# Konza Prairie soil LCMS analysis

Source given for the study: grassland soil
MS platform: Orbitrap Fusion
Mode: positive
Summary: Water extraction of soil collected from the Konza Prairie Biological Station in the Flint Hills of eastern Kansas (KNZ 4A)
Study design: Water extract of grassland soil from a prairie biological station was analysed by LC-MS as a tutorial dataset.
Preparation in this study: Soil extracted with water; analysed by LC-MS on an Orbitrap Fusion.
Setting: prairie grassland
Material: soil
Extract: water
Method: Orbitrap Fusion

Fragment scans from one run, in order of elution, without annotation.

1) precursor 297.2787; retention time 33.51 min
68.999 | 47; 81.060 | 52; 83.034 | 56; 92.986 | 47; 95.004 | 94; 97.084 | 53; 107.032 | 63; 109.070 | 72; 110.999 | 36; 121.080 | 55; 123.058 | 53; 135.103 | 65; 137.085 | 31; 149.043 | 33; 159.046 | 31; 162.994 | 37; 177.083 | 29; 179.035 | 30; 180.965 | 25; 219.095 | 37; 221.179 | 35; 232.964 | 45; 236.969 | 47; 247.174 | 30; 251.011 | 25; 261.129 | 31; 265.048 | 100; 279.246 | 48

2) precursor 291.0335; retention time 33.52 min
160.961 | 3; 250.980 | 3; 270.965 | 32; 273.061 | 3; 288.947 | 100

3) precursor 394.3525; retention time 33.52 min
56.914 | 31; 69.019 | 4; 70.908 | 23; 82.971 | 3; 84.960 | 23; 86.939 | 3; 88.984 | 100; 96.967 | 5; 107.030 | 9; 123.051 | 3; 133.052 | 54; 148.970 | 4; 151.002 | 12; 177.119 | 11; 195.049 | 20; 223.125 | 3; 251.161 | 3; 261.184 | 4; 271.101 | 3; 281.164 | 3; 295.204 | 3; 330.212 | 5; 331.108 | 4; 334.330 | 3; 341.397 | 3; 344.126 | 3; 362.161 | 10; 376.247 | 6

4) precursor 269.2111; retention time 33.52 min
56.933 | 100; 66.902 | 27; 80.962 | 45; 83.026 | 32; 85.019 | 54; 90.946 | 15; 93.037 | 19; 95.075 | 30; 97.081 | 25; 106.982 | 26; 108.994 | 31; 109.990 | 14; 111.041 | 19; 121.082 | 33; 122.998 | 20; 125.012 | 17; 133.052 | 50; 135.060 | 28; 137.043 | 16; 149.022 | 30; 151.060 | 18; 152.953 | 18; 155.118 | 41; 205.005 | 22; 209.004 | 18; 223.043 | 34; 237.051 | 36; 251.060 | 18

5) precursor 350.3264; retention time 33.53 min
70.902 | 33; 72.904 | 5; 85.055 | 30; 88.894 | 100; 95.015 | 4; 106.995 | 9; 108.983 | 4; 113.033 | 4; 118.974 | 4; 133.037 | 21; 151.010 | 20; 162.995 | 4; 172.953 | 3; 182.050 | 4; 213.031 | 3; 241.061 | 4; 244.131 | 4; 272.328 | 5; 287.043 | 6; 297.082 | 3; 301.054 | 5; 304.155 | 6; 306.149 | 8; 314.177 | 4; 315.149 | 6; 318.147 | 35; 332.215 | 4; 333.085 | 4

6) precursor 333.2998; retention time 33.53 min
70.906 | 19; 81.036 | 14; 85.101 | 27; 89.007 | 38; 95.066 | 16; 106.913 | 16; 111.053 | 15; 116.024 | 100; 121.008 | 16; 124.992 | 12; 133.066 | 28; 134.050 | 24; 134.941 | 16; 149.010 | 24; 154.948 | 25; 177.151 | 22; 187.178 | 22; 215.169 | 16; 216.976 | 12; 220.124 | 15; 229.122 | 14; 234.899 | 13; 241.105 | 15; 269.179 | 16; 273.105 | 13; 287.065 | 14; 300.988 | 47; 315.064 | 39

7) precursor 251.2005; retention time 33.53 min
56.959 | 23; 66.965 | 39; 80.931 | 61; 82.884 | 27; 84.876 | 31; 93.077 | 31; 94.968 | 85; 104.943 | 100; 107.003 | 28; 108.970 | 51; 119.040 | 35; 121.042 | 36; 123.026 | 27; 131.017 | 34; 132.990 | 23; 135.123 | 56; 137.060 | 25; 140.964 | 64; 144.965 | 32; 148.952 | 33; 161.053 | 27; 173.083 | 43; 177.121 | 31; 191.147 | 67; 209.022 | 23; 218.993 | 83; 232.966 | 38; 237.000 | 33

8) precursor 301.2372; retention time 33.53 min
56.901 | 51; 68.939 | 50; 70.999 | 22; 81.040 | 51; 82.987 | 35; 84.945 | 26; 95.120 | 52; 97.015 | 43; 100.966 | 22; 107.081 | 24; 108.997 | 57; 111.119 | 47; 114.956 | 28; 119.046 | 21; 120.960 | 63; 123.058 | 37; 131.044 | 27; 135.019 | 52; 148.979 | 27; 191.047 | 60; 201.186 | 27; 209.166 | 33; 212.979 | 33; 240.203 | 50; 251.854 | 25; 254.891 | 32; 269.090 | 39; 284.280 | 100

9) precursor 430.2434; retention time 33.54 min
80.883 | 2; 99.006 | 2; 115.020 | 3; 123.087 | 16; 133.019 | 3; 159.010 | 9; 176.049 | 3; 199.028 | 4; 216.055 | 100; 217.016 | 3; 223.064 | 2; 241.929 | 6; 289.146 | 2; 298.180 | 2; 303.081 | 3; 321.293 | 2; 331.268 | 3; 349.096 | 3; 350.251 | 5; 398.069 | 4; 413.245 | 2

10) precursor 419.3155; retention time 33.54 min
68.913 | 2; 70.898 | 23; 74.921 | 3; 95.106 | 2; 110.967 | 3; 118.999 | 17; 128.932 | 3; 130.164 | 3; 148.906 | 100; 162.975 | 3; 166.939 | 3; 183.014 | 3; 185.106 | 3; 201.149 | 7; 201.977 | 3; 212.961 | 2; 233.021 | 3; 236.964 | 2; 243.046 | 4; 283.105 | 2; 287.017 | 3; 329.036 | 2; 337.122 | 3; 355.181 | 5; 359.274 | 3; 387.216 | 6; 402.299 | 2; 405.088 | 2

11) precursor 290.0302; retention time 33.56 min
160.058 | 2; 250.037 | 3; 270.087 | 35; 288.065 | 100

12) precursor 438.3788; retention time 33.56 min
56.927 | 30; 70.905 | 29; 72.984 | 5; 83.082 | 5; 85.006 | 21; 88.946 | 100; 97.027 | 6; 106.924 | 4; 111.054 | 8; 117.108 | 5; 127.085 | 6; 133.089 | 83; 139.014 | 5; 150.988 | 5; 175.213 | 5; 177.044 | 12; 194.960 | 10; 213.123 | 5; 227.263 | 4; 239.065 | 14; 251.097 | 4; 274.064 | 4; 315.150 | 4; 346.148 | 4; 357.049 | 7; 385.227 | 5; 403.054 | 4; 406.240 | 9

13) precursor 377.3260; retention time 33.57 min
56.961 | 42; 68.888 | 42; 70.934 | 68; 74.951 | 33; 83.119 | 50; 88.018 | 91; 89.006 | 100; 101.123 | 37; 116.085 | 33; 124.020 | 35; 124.952 | 51; 130.076 | 39; 133.077 | 51; 146.893 | 34; 149.121 | 55; 162.995 | 42; 177.083 | 55; 230.090 | 35; 235.031 | 39; 257.068 | 45; 285.095 | 46; 313.093 | 92; 317.098 | 66; 327.166 | 33; 341.065 | 43; 342.115 | 40; 345.118 | 99; 359.132 | 78

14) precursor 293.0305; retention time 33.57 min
68.987 | 3; 81.006 | 11; 83.004 | 3; 93.030 | 3; 95.038 | 7; 97.017 | 3; 104.958 | 4; 107.107 | 5; 108.973 | 4; 119.106 | 3; 120.944 | 5; 122.984 | 4; 130.993 | 4; 135.114 | 6; 147.026 | 5; 148.874 | 16; 151.071 | 3; 161.108 | 5; 162.979 | 3; 173.051 | 5; 174.998 | 3; 219.214 | 3; 229.020 | 4; 233.060 | 8; 261.138 | 14; 272.879 | 36; 275.122 | 10; 290.966 | 100

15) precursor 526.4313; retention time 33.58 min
70.925 | 14; 75.093 | 9; 89.086 | 100; 125.167 | 25; 127.126 | 15; 132.968 | 74; 135.049 | 15; 150.848 | 14; 171.044 | 12; 177.119 | 25; 183.064 | 24; 190.987 | 9; 201.056 | 11; 214.200 | 43; 227.152 | 29; 237.077 | 21; 267.038 | 12; 291.187 | 11; 308.049 | 12; 313.138 | 17; 352.049 | 10; 353.201 | 17; 357.181 | 9; 383.038 | 15; 404.726 | 11; 427.124 | 10; 431.169 | 15; 473.279 | 9

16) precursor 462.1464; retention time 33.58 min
72.895 | 10; 75.008 | 3; 86.987 | 3; 91.073 | 16; 104.992 | 6; 111.006 | 3; 149.016 | 18; 163.084 | 4; 166.972 | 3; 171.091 | 3; 223.181 | 7; 224.861 | 11; 259.960 | 3; 274.827 | 3; 299.114 | 4; 324.964 | 7; 340.944 | 48; 342.903 | 8; 358.866 | 100; 362.027 | 3; 367.232 | 3; 368.252 | 4; 372.843 | 7; 380.984 | 3; 398.201 | 3; 427.128 | 5; 429.018 | 3; 445.178 | 4

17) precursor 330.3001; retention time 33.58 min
68.944 | 82; 70.999 | 33; 81.025 | 65; 83.025 | 87; 85.028 | 35; 90.983 | 67; 95.074 | 94; 97.043 | 58; 108.994 | 100; 111.039 | 52; 113.001 | 26; 121.025 | 24; 123.068 | 58; 133.125 | 33; 135.045 | 39; 137.033 | 35; 141.066 | 30; 147.061 | 38; 148.987 | 76; 151.027 | 36; 155.094 | 38; 161.028 | 33; 175.130 | 29; 225.089 | 33; 235.272 | 31; 245.124 | 44; 263.136 | 46; 298.075 | 28

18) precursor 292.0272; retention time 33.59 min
159.984 | 2; 251.979 | 2; 272.030 | 34; 290.078 | 100

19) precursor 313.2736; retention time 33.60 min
56.898 | 8; 67.084 | 3; 69.013 | 8; 70.960 | 6; 81.048 | 9; 82.969 | 10; 85.080 | 5; 90.950 | 100; 92.904 | 3; 97.017 | 7; 98.970 | 3; 107.047 | 3; 109.046 | 10; 111.028 | 3; 119.070 | 2; 121.042 | 5; 123.042 | 7; 133.037 | 5; 135.151 | 3; 137.101 | 4; 141.031 | 3; 147.119 | 4; 148.928 | 59; 161.122 | 5; 175.088 | 3; 245.146 | 3; 268.160 | 3; 281.120 | 2

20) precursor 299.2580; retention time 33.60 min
68.957 | 91; 70.993 | 70; 81.038 | 74; 83.065 | 92; 84.998 | 32; 93.071 | 50; 95.006 | 95; 97.073 | 89; 99.105 | 31; 106.936 | 46; 109.005 | 69; 113.127 | 43; 119.056 | 35; 121.115 | 43; 123.006 | 43; 124.945 | 28; 133.047 | 49; 134.982 | 52; 147.011 | 69; 149.021 | 30; 161.060 | 65; 162.980 | 47; 193.064 | 39; 195.165 | 29; 235.061 | 28; 239.148 | 59; 267.014 | 29; 268.172 | 100

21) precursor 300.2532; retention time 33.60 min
54.926 | 17; 68.996 | 62; 70.899 | 100; 80.896 | 54; 82.961 | 45; 85.097 | 85; 95.133 | 32; 97.098 | 59; 107.077 | 22; 109.008 | 38; 110.987 | 37; 121.004 | 49; 125.137 | 34; 133.129 | 17; 135.077 | 57; 136.917 | 21; 138.955 | 17; 149.124 | 32; 153.071 | 28; 162.981 | 18; 177.144 | 32; 210.175 | 78; 223.127 | 21; 240.099 | 16; 247.234 | 38; 254.009 | 17; 265.149 | 21; 268.076 | 22

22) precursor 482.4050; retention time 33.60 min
56.931 | 25; 70.915 | 17; 83.010 | 5; 85.050 | 16; 88.945 | 79; 96.963 | 6; 99.134 | 7; 103.906 | 5; 119.023 | 8; 121.028 | 7; 129.057 | 4; 132.949 | 100; 176.955 | 23; 184.037 | 9; 203.045 | 7; 211.192 | 7; 227.218 | 20; 228.952 | 7; 271.276 | 9; 283.168 | 8; 285.126 | 15; 350.961 | 4; 361.180 | 5; 383.085 | 7; 400.695 | 5; 429.194 | 6; 447.101 | 7; 450.275 | 11

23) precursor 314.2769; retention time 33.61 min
55.049 | 10; 66.923 | 12; 68.932 | 18; 69.988 | 9; 70.917 | 40; 81.042 | 20; 83.024 | 16; 84.998 | 27; 86.105 | 10; 91.016 | 100; 91.919 | 62; 95.102 | 18; 96.065 | 12; 96.993 | 20; 98.075 | 11; 109.106 | 21; 111.130 | 11; 127.971 | 13; 138.950 | 13; 148.950 | 65; 149.951 | 46; 151.947 | 13; 171.072 | 10; 251.097 | 13; 254.091 | 21; 279.117 | 11; 282.118 | 20; 295.898 | 13

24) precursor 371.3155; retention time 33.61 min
56.964 | 24; 68.918 | 14; 70.982 | 26; 71.990 | 12; 82.993 | 22; 84.990 | 17; 89.049 | 20; 95.055 | 14; 98.977 | 13; 100.135 | 18; 101.036 | 75; 110.032 | 12; 110.902 | 100; 120.955 | 11; 122.974 | 25; 129.038 | 89; 135.045 | 14; 143.037 | 27; 146.952 | 83; 161.040 | 13; 268.287 | 65; 285.206 | 18; 288.972 | 13; 293.136 | 13; 297.007 | 16; 308.155 | 64; 311.220 | 18; 339.235 | 34

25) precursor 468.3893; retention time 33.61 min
70.891 | 37; 85.043 | 35; 88.996 | 100; 95.040 | 13; 97.054 | 10; 98.993 | 10; 100.137 | 10; 103.090 | 15; 104.009 | 10; 132.972 | 67; 160.031 | 9; 177.106 | 25; 181.071 | 11; 197.055 | 21; 211.115 | 10; 239.111 | 20; 250.943 | 12; 257.139 | 15; 271.182 | 40; 283.309 | 13; 294.888 | 12; 315.182 | 10; 320.102 | 11; 359.006 | 11; 397.125 | 18; 401.193 | 10; 408.448 | 11; 436.327 | 15

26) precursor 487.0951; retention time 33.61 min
139.159 | 12; 140.006 | 100; 142.051 | 20; 167.907 | 48; 168.978 | 47; 186.881 | 9; 193.054 | 14; 196.910 | 15; 199.985 | 12; 213.200 | 10; 214.990 | 90; 225.022 | 12; 233.075 | 12; 241.023 | 8; 242.214 | 10; 242.994 | 82; 243.857 | 15; 254.910 | 11; 299.050 | 8; 307.224 | 8; 316.079 | 12; 355.964 | 8; 360.294 | 10; 405.000 | 11; 406.080 | 9; 423.180 | 9; 424.160 | 10; 455.210 | 8

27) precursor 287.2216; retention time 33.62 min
56.920 | 62; 68.979 | 90; 81.007 | 81; 83.064 | 55; 84.928 | 54; 92.953 | 48; 95.087 | 77; 97.060 | 47; 104.904 | 48; 106.983 | 70; 108.975 | 54; 111.095 | 60; 120.883 | 99; 123.072 | 44; 133.047 | 35; 135.129 | 70; 149.016 | 65; 190.996 | 71; 195.035 | 68; 199.077 | 32; 213.019 | 36; 223.067 | 81; 226.021 | 53; 226.950 | 38; 229.014 | 100; 237.035 | 36; 255.147 | 45; 270.234 | 45

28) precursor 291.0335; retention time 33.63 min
161.017 | 2; 250.981 | 4; 270.929 | 33; 273.157 | 2; 288.948 | 100

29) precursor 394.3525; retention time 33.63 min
68.930 | 5; 70.898 | 23; 83.025 | 5; 84.995 | 19; 88.924 | 100; 97.085 | 4; 106.992 | 6; 133.025 | 48; 135.015 | 3; 146.930 | 3; 150.991 | 11; 171.039 | 3; 177.134 | 8; 185.191 | 5; 195.075 | 22; 205.184 | 3; 209.059 | 4; 271.151 | 4; 290.168 | 3; 298.972 | 3; 302.103 | 6; 318.258 | 3; 331.062 | 4; 332.075 | 3; 334.201 | 3; 362.312 | 8; 376.233 | 6; 377.230 | 3

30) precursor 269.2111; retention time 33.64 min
66.984 | 43; 68.954 | 34; 80.997 | 57; 83.055 | 55; 84.932 | 100; 93.041 | 35; 95.014 | 53; 97.135 | 54; 107.018 | 60; 109.059 | 40; 121.126 | 57; 123.049 | 32; 124.974 | 24; 133.012 | 89; 135.092 | 41; 137.040 | 24; 138.934 | 26; 141.109 | 42; 149.167 | 56; 152.990 | 30; 155.054 | 78; 167.054 | 22; 191.141 | 37; 205.100 | 24; 209.127 | 29; 222.974 | 78; 237.012 | 29; 251.103 | 27

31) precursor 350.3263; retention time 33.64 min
56.943 | 22; 70.985 | 29; 85.035 | 15; 88.942 | 100; 97.058 | 6; 101.082 | 5; 106.962 | 5; 110.844 | 5; 133.018 | 22; 148.984 | 3; 149.932 | 3; 151.049 | 29; 180.946 | 3; 182.057 | 7; 190.926 | 3; 218.046 | 4; 227.167 | 4; 246.011 | 3; 262.216 | 4; 274.220 | 4; 286.161 | 5; 287.139 | 3; 290.144 | 5; 303.992 | 5; 306.215 | 5; 315.142 | 5; 318.171 | 32; 332.174 | 13

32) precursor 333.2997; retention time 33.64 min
56.934 | 28; 68.945 | 17; 71.097 | 24; 89.069 | 40; 104.983 | 14; 106.101 | 15; 106.981 | 17; 114.998 | 18; 115.975 | 100; 121.003 | 27; 133.039 | 14; 154.959 | 50; 155.818 | 16; 165.061 | 15; 170.950 | 15; 172.015 | 14; 177.108 | 16; 189.103 | 18; 211.060 | 18; 223.103 | 15; 227.130 | 19; 255.032 | 14; 269.035 | 19; 273.076 | 27; 283.216 | 19; 301.165 | 62; 315.129 | 27; 316.146 | 19

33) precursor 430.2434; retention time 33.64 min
102.057 | 4; 114.961 | 4; 122.997 | 12; 127.153 | 2; 159.037 | 10; 176.039 | 3; 216.013 | 100; 216.804 | 2; 242.145 | 6; 350.265 | 3; 359.216 | 2

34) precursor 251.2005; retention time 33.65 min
57.008 | 30; 66.986 | 21; 68.926 | 31; 80.992 | 59; 82.870 | 19; 85.018 | 25; 93.075 | 35; 95.064 | 100; 104.977 | 66; 107.043 | 19; 109.051 | 40; 110.897 | 24; 119.055 | 48; 121.022 | 33; 122.993 | 18; 133.083 | 22; 134.993 | 26; 137.083 | 18; 140.938 | 48; 145.021 | 25; 173.105 | 24; 177.035 | 19; 190.999 | 47; 204.913 | 26; 219.043 | 80; 223.022 | 19; 233.131 | 29; 236.982 | 24

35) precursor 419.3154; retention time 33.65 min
56.931 | 13; 70.959 | 16; 85.005 | 11; 111.009 | 3; 119.012 | 5; 129.043 | 8; 130.038 | 4; 134.970 | 3; 148.924 | 100; 151.022 | 6; 162.964 | 5; 164.971 | 3; 167.008 | 8; 181.010 | 4; 183.075 | 3; 201.101 | 8; 206.971 | 3; 222.118 | 3; 323.250 | 3; 337.072 | 3; 339.067 | 3; 355.164 | 5; 359.214 | 3; 373.277 | 4; 384.070 | 4; 387.167 | 8; 401.278 | 4; 419.310 | 56

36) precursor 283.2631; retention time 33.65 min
56.946 | 61; 66.899 | 30; 68.929 | 59; 80.961 | 57; 82.986 | 32; 85.018 | 55; 93.024 | 38; 94.998 | 69; 97.049 | 69; 107.018 | 57; 111.008 | 38; 118.962 | 100; 121.123 | 51; 123.154 | 30; 132.978 | 31; 135.066 | 72; 142.085 | 24; 149.087 | 34; 151.898 | 93; 163.084 | 49; 195.155 | 31; 205.043 | 29; 208.872 | 25; 219.024 | 46; 223.029 | 67; 237.084 | 47; 250.948 | 45; 265.060 | 25

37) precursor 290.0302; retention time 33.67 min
160.007 | 2; 250.032 | 3; 269.999 | 35; 288.035 | 100

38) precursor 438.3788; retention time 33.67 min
56.891 | 20; 69.037 | 4; 70.978 | 21; 72.936 | 5; 82.936 | 6; 85.051 | 20; 88.963 | 100; 95.058 | 4; 106.967 | 5; 116.932 | 4; 120.955 | 4; 132.995 | 47; 135.051 | 4; 148.905 | 4; 151.000 | 6; 177.095 | 15; 195.064 | 4; 236.185 | 3; 239.048 | 10; 268.222 | 3; 270.874 | 4; 287.084 | 4; 315.126 | 4; 343.154 | 4; 357.111 | 5; 403.297 | 4; 406.233 | 3; 420.273 | 3

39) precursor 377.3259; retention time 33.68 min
69.884 | 28; 70.938 | 58; 87.946 | 90; 89.052 | 100; 116.065 | 35; 127.061 | 22; 132.882 | 54; 135.088 | 29; 145.128 | 23; 149.090 | 33; 162.902 | 39; 164.014 | 21; 177.108 | 21; 201.137 | 21; 219.085 | 24; 230.220 | 26; 246.100 | 22; 256.128 | 25; 269.157 | 21; 285.132 | 31; 287.700 | 40; 300.077 | 21; 313.057 | 27; 317.240 | 41; 327.178 | 40; 333.217 | 33; 345.149 | 87; 359.236 | 32

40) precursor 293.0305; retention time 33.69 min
66.895 | 3; 81.036 | 8; 92.938 | 3; 97.018 | 3; 107.047 | 6; 109.142 | 5; 118.990 | 4; 120.949 | 7; 131.040 | 4; 132.997 | 5; 135.006 | 4; 142.964 | 3; 145.140 | 5; 148.920 | 19; 159.033 | 3; 161.016 | 6; 172.930 | 5; 179.989 | 3; 201.051 | 4; 205.150 | 4; 219.140 | 6; 229.065 | 3; 233.078 | 8; 253.080 | 3; 261.099 | 21; 272.932 | 32; 275.124 | 11; 290.979 | 100

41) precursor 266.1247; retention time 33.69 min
68.942 | 3; 99.034 | 4; 116.982 | 5; 149.997 | 100; 206.127 | 7; 220.110 | 3; 230.106 | 2; 233.976 | 11; 248.037 | 6; 249.037 | 3; 252.176 | 5

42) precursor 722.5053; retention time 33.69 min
70.991 | 11; 85.081 | 11; 86.948 | 28; 89.034 | 100; 121.134 | 10; 133.160 | 61; 135.075 | 9; 141.139 | 10; 147.055 | 43; 164.888 | 38; 247.143 | 36; 261.231 | 12; 272.858 | 8; 274.183 | 13; 290.181 | 23; 291.155 | 62; 307.086 | 10; 337.156 | 8; 359.008 | 11; 379.250 | 18; 385.110 | 8; 391.012 | 11; 401.379 | 12; 420.049 | 16; 433.323 | 15; 453.856 | 8; 461.092 | 12; 480.988 | 12

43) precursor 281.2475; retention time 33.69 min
69.011 | 15; 81.054 | 20; 83.054 | 23; 95.003 | 36; 97.019 | 27; 105.005 | 15; 106.960 | 16; 109.101 | 28; 118.991 | 33; 121.045 | 28; 123.053 | 14; 133.084 | 28; 134.886 | 15; 137.040 | 12; 147.078 | 36; 148.901 | 22; 150.880 | 27; 152.912 | 14; 165.049 | 12; 197.071 | 12; 207.004 | 20; 219.055 | 13; 221.149 | 15; 231.086 | 12; 235.108 | 28; 249.077 | 100; 263.084 | 23; 264.111 | 15

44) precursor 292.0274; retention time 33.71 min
252.076 | 3; 271.942 | 35; 290.063 | 100

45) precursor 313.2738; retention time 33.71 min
66.881 | 4; 68.991 | 8; 70.914 | 7; 81.085 | 11; 83.028 | 9; 85.068 | 5; 90.944 | 100; 93.065 | 4; 95.066 | 17; 96.956 | 10; 105.038 | 3; 107.056 | 5; 109.025 | 13; 111.014 | 5; 119.085 | 4; 120.958 | 5; 123.045 | 5; 127.108 | 4; 133.013 | 4; 135.011 | 4; 137.040 | 6; 141.051 | 3; 147.107 | 5; 148.926 | 72; 161.076 | 5; 163.037 | 4; 169.125 | 3; 245.251 | 3

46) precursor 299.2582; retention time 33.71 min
67.058 | 53; 69.003 | 76; 70.925 | 37; 81.035 | 81; 82.927 | 90; 84.998 | 53; 95.016 | 96; 97.041 | 96; 98.949 | 27; 108.997 | 90; 119.081 | 42; 121.120 | 39; 123.038 | 41; 132.993 | 45; 135.050 | 42; 136.987 | 40; 140.990 | 29; 147.142 | 41; 149.012 | 32; 153.068 | 29; 154.957 | 28; 156.930 | 34; 162.978 | 36; 169.030 | 33; 239.220 | 30; 253.011 | 34; 267.022 | 45; 268.328 | 100

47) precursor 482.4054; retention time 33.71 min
68.913 | 6; 71.043 | 19; 85.096 | 22; 87.027 | 5; 88.952 | 100; 97.120 | 5; 116.966 | 5; 133.035 | 75; 169.201 | 8; 176.948 | 11; 183.995 | 7; 214.110 | 7; 227.151 | 21; 229.170 | 6; 271.163 | 7; 285.271 | 31; 299.221 | 7; 302.092 | 7; 321.160 | 5; 355.097 | 5; 373.106 | 7; 373.992 | 6; 375.091 | 7; 383.174 | 7; 419.035 | 6; 429.235 | 6; 447.009 | 5; 450.237 | 6

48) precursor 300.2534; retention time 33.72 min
54.939 | 22; 56.889 | 100; 68.936 | 43; 71.013 | 69; 80.897 | 36; 82.983 | 36; 85.062 | 61; 94.998 | 31; 96.994 | 41; 107.023 | 25; 109.041 | 29; 111.118 | 33; 121.090 | 37; 123.040 | 25; 135.079 | 34; 148.981 | 30; 152.153 | 20; 163.155 | 28; 176.863 | 28; 191.081 | 20; 208.947 | 16; 210.158 | 27; 237.085 | 14; 240.034 | 17; 247.130 | 31; 265.259 | 27; 268.058 | 14; 269.274 | 15

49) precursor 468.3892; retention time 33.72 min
56.895 | 14; 70.904 | 37; 84.974 | 26; 88.983 | 100; 108.989 | 14; 132.891 | 89; 177.011 | 35; 184.177 | 10; 197.119 | 37; 213.204 | 17; 219.067 | 12; 230.989 | 12; 251.985 | 10; 255.069 | 16; 271.126 | 41; 275.054 | 15; 283.232 | 18; 314.259 | 18; 315.076 | 11; 320.938 | 10; 347.113 | 16; 355.015 | 14; 369.083 | 14; 407.058 | 11; 424.172 | 23; 436.343 | 11; 450.318 | 10; 451.127 | 12

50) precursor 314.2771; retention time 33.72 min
56.927 | 31; 68.923 | 17; 70.963 | 13; 81.039 | 17; 82.895 | 18; 85.025 | 20; 86.052 | 9; 90.913 | 100; 92.006 | 59; 97.051 | 12; 99.059 | 9; 104.977 | 8; 107.103 | 8; 109.112 | 16; 111.068 | 8; 113.982 | 8; 121.101 | 8; 134.971 | 15; 138.924 | 8; 148.853 | 50; 149.859 | 37; 152.002 | 12; 156.931 | 9; 233.091 | 11; 250.963 | 13; 254.137 | 14; 282.063 | 13; 297.067 | 9

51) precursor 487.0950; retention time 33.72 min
107.930 | 14; 111.990 | 29; 139.979 | 100; 142.052 | 10; 159.186 | 25; 167.982 | 45; 168.897 | 40; 172.076 | 12; 174.032 | 10; 176.902 | 12; 194.963 | 17; 196.955 | 54; 198.132 | 22; 211.033 | 10; 215.100 | 96; 242.958 | 86; 245.028 | 14; 271.051 | 10; 281.165 | 13; 314.067 | 10; 341.332 | 10; 343.054 | 17; 345.078 | 12; 371.304 | 11; 384.061 | 10; 405.293 | 19; 434.253 | 11; 451.308 | 13
